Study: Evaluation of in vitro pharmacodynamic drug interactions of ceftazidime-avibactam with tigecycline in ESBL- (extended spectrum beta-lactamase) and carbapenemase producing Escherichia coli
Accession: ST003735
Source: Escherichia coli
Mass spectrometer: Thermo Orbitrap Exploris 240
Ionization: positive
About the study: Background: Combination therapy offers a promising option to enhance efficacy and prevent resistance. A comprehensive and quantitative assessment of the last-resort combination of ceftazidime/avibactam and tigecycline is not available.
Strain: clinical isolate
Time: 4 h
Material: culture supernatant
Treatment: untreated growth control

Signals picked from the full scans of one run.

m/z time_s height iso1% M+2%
299.232 84 5.7e5 - -
120.081 85 8.4e5 - -
315.227 86 1.1e6 - -
354.238 86 9.6e5 - -
347.232 86 6.4e5 - -
144.982 86 6.2e5 - -
333.216 86 5.5e5 - -
340.223 87 5.9e6 19 -
370.270 87 2.8e6 18 -
341.207 87 7.3e5 - -
362.205 87 6.0e5 - -
297.217 88 2.3e6 13 -
283.201 88 6.6e5 - -
218.102 88 5.8e5 - -
301.176 88 5.2e5 - -
154.086 89 5.9e6 10 -
301.212 89 2.7e6 21 -
327.191 89 1.7e6 11 -
400.280 89 6.0e5 - -
252.147 90 8.6e5 - -
398.228 90 6.6e5 - -
356.254 91 3.5e6 17 -
195.113 91 2.4e6 - -
325.175 91 2.2e6 - -
365.186 91 1.6e6 32 -
467.322 91 1.4e6 24 -
386.265 91 6.4e5 - -
144.102 92 4.3e6 - -
368.254 92 4.2e6 23 -
331.201 92 4.1e6 18 -
287.196 92 3.9e6 16 -
112.112 92 8.6e5 - -
239.149 92 8.2e5 - -
363.227 93 1.7e6 - -
397.212 93 8.7e5 - -
349.212 93 8.7e5 - -
181.133 93 8.5e5 - -
339.170 93 6.8e5 - -
335.196 93 6.6e5 - -
179.154 93 5.7e5 - -
